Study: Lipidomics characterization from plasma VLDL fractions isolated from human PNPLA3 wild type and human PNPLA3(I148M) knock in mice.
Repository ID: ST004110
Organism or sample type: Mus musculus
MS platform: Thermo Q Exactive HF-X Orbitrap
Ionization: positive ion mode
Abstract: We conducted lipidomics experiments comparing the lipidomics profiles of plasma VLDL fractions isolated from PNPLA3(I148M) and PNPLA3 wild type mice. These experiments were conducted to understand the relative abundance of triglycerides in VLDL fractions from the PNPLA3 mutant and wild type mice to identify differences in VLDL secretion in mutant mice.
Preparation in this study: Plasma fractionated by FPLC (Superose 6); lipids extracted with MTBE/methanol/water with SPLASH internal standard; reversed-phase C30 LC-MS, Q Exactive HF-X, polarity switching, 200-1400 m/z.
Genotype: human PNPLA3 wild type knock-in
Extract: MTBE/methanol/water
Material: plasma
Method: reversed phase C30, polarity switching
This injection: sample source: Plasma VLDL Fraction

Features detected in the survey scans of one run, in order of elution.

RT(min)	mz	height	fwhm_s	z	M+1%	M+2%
21.97	952.8338	4.1e5	4	1	65	-
21.97	705.5911	2.2e5	58	-	-	-
21.97	337.2343	1.8e5	59	-	-	-
21.97	271.1763	1.4e5	21	-	-	-
21.99	787.6889	2.0e5	13	-	-	-
21.99	744.6747	1.8e5	58	-	-	-
21.99	830.8023	1.5e5	10	-	-	-
21.99	775.6955	1.2e5	11	-	-	-
21.99	723.5226	1.2e5	9	-	-	-
22.00	1001.8879	2.8e5	8	1	63	-
22.00	267.1567	1.9e5	21	-	-	-
22.00	571.4616	1.8e5	48	-	-	-
22.00	669.6293	1.7e5	13	-	-	-
22.00	757.6924	1.5e5	10	-	-	-
22.00	769.6923	1.5e5	5	-	-	-
22.00	217.1198	1.3e5	7	-	-	-
22.02	935.8043	4.2e5	6	1	75	-
22.02	344.1761	3.7e5	87	-	-	-
22.02	761.6707	3.0e5	58	-	-	-
22.02	415.3032	3.0e5	73	-	-	-
22.02	276.1192	2.2e5	103	-	-	-
22.02	414.2698	1.9e5	10	-	-	-
22.02	277.2021	1.5e5	13	-	-	-
22.02	265.0037	1.5e5	6	-	-	-
22.02	283.0700	1.4e5	4	-	-	-
22.02	288.1302	1.3e5	14	-	-	-
22.02	494.4768	1.3e5	7	-	-	-
22.02	524.3673	1.3e5	5	-	-	-
22.04	420.3320	1.8e5	21	-	-	-
22.04	313.1984	1.5e5	17	-	-	-
22.05	584.4741	1.4e5	19	-	-	-
22.05	392.2881	1.2e5	7	-	-	-
22.06	251.1254	1.6e5	10	-	-	-
22.06	453.3982	1.5e5	24	-	-	-
22.08	875.7551	2.0e5	61	-	-	-
22.08	419.3152	1.8e5	22	-	-	-
22.08	283.1873	1.6e5	27	-	-	-
22.08	773.7872	1.3e5	14	-	-	-
22.09	283.2244	3.1e5	86	-	-	-
22.09	766.7176	2.7e5	69	-	-	-
22.09	372.2803	1.6e5	30	-	-	-
22.09	591.5652	1.6e5	12	-	-	-
22.09	589.6031	1.4e5	9	-	-	-
22.09	257.1361	1.4e5	5	-	-	-
22.11	232.1122	3.8e5	243	-	-	-
22.11	936.8412	2.7e5	4	1	71	-
22.11	437.1935	2.2e5	62	-	-	-
22.11	469.3933	1.9e5	58	-	-	-
22.11	321.2643	1.7e5	47	-	-	-
22.11	222.1348	1.4e5	12	-	-	-
22.12	215.0791	4.4e5	86	-	-	-
22.12	308.2432	2.3e5	63	-	-	-
22.12	213.0867	2.1e5	34	-	-	-
22.12	210.0851	1.7e5	37	-	-	-
22.12	730.6586	1.7e5	7	-	-	-
22.12	207.1492	1.6e5	21	-	-	-
22.12	561.5723	1.4e5	27	-	-	-
22.12	600.4686	1.3e5	5	-	-	-
22.14	769.6928	2.1e5	3	-	-	-
22.14	261.1962	1.7e5	16	-	-	-
22.15	745.7556	1.8e5	50	-	-	-
22.15	466.3765	1.6e5	10	-	-	-
22.15	278.1600	1.4e5	5	-	-	-
22.15	212.1587	1.2e5	8	-	-	-
22.15	263.1114	1.1e5	5	-	-	-
22.17	910.8281	4.4e5	5	1	75	-
22.17	787.6883	2.0e5	11	-	-	-
22.17	293.1969	1.4e5	9	-	-	-
22.17	801.4955	1.4e5	11	-	-	-
22.17	872.7709	1.4e5	5	-	-	-
22.17	252.1452	1.2e5	4	-	-	-
22.18	329.1571	1.5e5	15	-	-	-
22.20	923.8413	2.4e5	4	-	-	-
22.20	518.2601	1.7e5	35	-	-	-
22.20	258.1562	1.4e5	24	-	-	-
22.20	222.1714	1.3e5	8	-	-	-
22.21	857.7580	3.9e5	5	1	55	-
22.21	341.1117	1.9e5	29	-	-	-
22.21	407.3346	1.8e5	59	-	-	-
22.21	255.1450	1.7e5	66	-	-	-
22.21	281.2335	1.3e5	7	-	-	-
22.23	216.1457	1.6e5	12	-	-	-
22.23	309.2034	1.5e5	11	-	-	-
22.23	277.2020	1.4e5	7	-	-	-
22.23	225.1599	1.4e5	6	-	-	-
22.23	201.1234	1.3e5	10	-	-	-
22.24	224.8761	1.4e5	5	-	-	-
22.24	295.0899	1.4e5	8	-	-	-
22.24	225.2075	1.3e5	6	-	-	-
22.26	381.3407	1.6e5	4	-	-	-
22.26	294.2278	1.4e5	5	-	-	-
22.26	339.1776	1.4e5	20	-	-	-
22.26	254.1610	1.2e5	7	-	-	-
22.27	694.6906	1.3e5	18	-	-	-
22.29	743.6780	2.0e5	59	-	-	-
22.29	791.6898	1.7e5	33	-	-	-
22.29	339.2504	1.2e5	10	-	-	-
22.30	343.2457	1.6e5	43	-	-	-
22.30	263.0816	1.5e5	28	-	-	-
22.30	252.1453	1.1e5	8	-	-	-
